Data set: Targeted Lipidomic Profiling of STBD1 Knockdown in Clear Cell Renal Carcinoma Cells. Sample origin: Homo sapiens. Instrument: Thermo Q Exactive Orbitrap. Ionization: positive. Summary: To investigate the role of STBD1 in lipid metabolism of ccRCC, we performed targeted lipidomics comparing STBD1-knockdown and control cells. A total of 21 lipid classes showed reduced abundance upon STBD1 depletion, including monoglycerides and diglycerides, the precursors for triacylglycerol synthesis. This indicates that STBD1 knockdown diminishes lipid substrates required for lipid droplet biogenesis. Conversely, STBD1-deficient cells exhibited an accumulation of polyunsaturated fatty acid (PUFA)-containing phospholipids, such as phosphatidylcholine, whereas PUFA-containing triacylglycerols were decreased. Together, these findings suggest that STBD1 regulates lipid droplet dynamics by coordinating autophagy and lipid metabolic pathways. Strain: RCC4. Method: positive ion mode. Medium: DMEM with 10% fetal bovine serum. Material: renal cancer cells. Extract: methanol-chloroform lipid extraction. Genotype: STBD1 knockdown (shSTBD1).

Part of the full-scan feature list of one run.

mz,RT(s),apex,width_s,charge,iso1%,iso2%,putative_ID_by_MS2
365.1056,45,1.0e6,4,-,-,-,
210.1335,46,1.9e7,4,-,-,-,
204.1231,46,1.9e6,4,-,-,-,C9H18NO4+
280.0919,48,1.4e7,4,1,8,-,C8H20NO6P [M+Na]+
232.1154,48,1.0e7,4,1,9,-,
210.0500,48,3.5e6,6,-,-,-,
352.2317,48,1.2e6,6,-,-,-,
226.0448,48,1.1e6,6,-,-,-,
217.1045,48,9.7e5,9,-,-,-,
216.9226,48,9.4e5,9,-,-,-,
249.0608,48,9.3e5,4,-,-,-,
245.1358,49,3.0e6,5,-,-,-,
321.1307,49,2.0e6,6,-,-,-,
226.9512,49,2.0e6,6,-,-,-,
218.2113,51,2.3e7,6,1,13,-,C12H28NO2+
262.2374,51,1.1e7,8,-,-,-,
306.2636,51,3.8e6,6,-,-,-,
215.1253,51,2.5e6,9,-,-,-,
296.0658,51,1.9e6,6,-,-,-,C8H20NO6P [M+K]+
337.1044,51,1.7e6,6,-,-,-,
334.2948,52,2.7e6,6,-,-,-,
290.2687,54,1.3e7,8,1,18,-,
246.2425,55,3.8e7,8,1,15,-,C14H32NO2+
496.5753,55,2.8e6,7,-,-,-,
453.1672,56,4.7e8,9,1,27,5,
477.3797,56,1.9e7,8,1,26,-,
393.2859,56,5.9e6,7,1,27,-,
463.3640,56,3.9e6,11,-,-,-,
502.3161,57,4.6e7,12,-,-,-,
516.3319,57,2.7e7,12,1,40,-,
867.3714,57,2.4e7,10,1,59,24,
376.2591,57,1.1e7,7,1,26,-,
489.3041,57,6.9e6,12,-,-,-,
381.8319,57,6.1e6,9,-,-,-,
279.1226,57,2.6e6,8,-,-,-,C15H19O5+
454.3117,57,2.1e6,9,-,-,-,
415.2112,58,1.3e9,10,1,27,4,
281.1381,58,5.5e7,10,1,17,-,C15H21O5+
295.1175,58,2.1e7,10,1,16,-,C15H19O6+
382.7171,58,2.0e6,11,-,-,-,
452.0283,58,2.0e6,9,-,-,-,
381.0583,58,1.4e6,6,-,-,-,
432.2379,60,1.8e8,10,1,23,5,
846.4419,60,1.5e7,8,1,62,19,
414.2122,60,6.3e6,8,-,-,-,
277.1068,60,3.2e6,9,-,-,-,C15H17O5+
399.1721,60,3.0e6,7,-,-,-,
462.2754,60,2.2e6,11,-,-,-,
397.2009,60,1.9e7,10,1,30,-,C24H29O5+
503.3195,60,1.6e7,11,1,24,-,
475.2884,60,7.7e6,14,1,31,-,
415.2404,60,7.6e6,10,-,-,-,
340.2821,60,2.6e6,8,-,-,-,
852.4011,60,2.2e6,7,-,-,-,
437.1933,61,2.6e7,12,1,27,-,
488.3006,61,1.7e7,12,-,-,-,C28H42NO6+
446.2535,61,1.6e7,14,1,29,-,C25H36NO6+
458.2536,61,4.1e6,10,-,-,-,
473.2646,61,3.3e6,14,1,42,-,
518.3382,61,2.3e6,10,-,-,-,
362.3262,62,2.0e7,9,1,26,-,
406.3524,62,5.1e6,10,1,24,-,
274.8130,62,1.4e6,7,-,-,-,
294.3974,62,1.2e6,6,-,-,-,
564.1935,62,1.0e6,5,-,-,-,
318.3001,62,8.3e7,9,1,22,-,
474.2849,62,2.3e7,14,-,-,-,C27H40NO6+
459.2485,62,1.2e7,15,1,36,-,
274.2738,63,2.3e8,9,1,18,2,
701.0114,63,3.2e6,6,-,-,-,
460.2690,63,2.9e7,14,1,31,-,
644.4519,63,5.3e6,6,1,56,-,
384.3086,63,1.7e6,8,-,-,-,
439.1996,63,1.7e6,7,-,-,-,
273.7375,63,1.3e6,6,-,-,-,
703.2145,63,1.1e6,6,-,-,-,
429.2273,65,2.2e6,8,-,-,-,
256.1468,65,1.2e6,7,-,-,-,
461.2561,65,1.1e6,4,-,-,-,
230.2476,66,8.7e6,9,1,18,-,
214.2528,66,2.0e6,8,-,-,-,
288.2897,66,1.1e6,8,-,-,-,
290.2687,67,1.0e7,9,1,17,-,
304.2996,67,4.4e6,9,1,19,-,C21H38N+
286.3101,67,9.5e5,7,-,-,-,
272.2581,72,3.2e6,7,1,17,-,
256.2632,72,2.8e6,7,1,25,-,
390.3575,75,4.4e6,9,1,26,-,
412.3395,75,1.1e6,11,1,28,-,
302.3052,76,7.2e7,8,1,20,2,
346.3314,76,2.2e7,9,1,22,3,
368.3134,76,1.4e6,9,1,25,-,
258.2790,81,3.0e6,10,1,18,-,
318.3002,83,2.5e6,10,1,21,2,
332.3311,88,9.3e5,10,1,26,4,
354.3366,91,1.0e6,11,1,25,2,
300.2897,91,7.5e5,10,1,18,2,
418.3889,99,1.7e6,11,1,25,4,
396.3447,99,8.8e5,8,1,21,3,
374.3627,100,7.4e6,11,1,25,3,
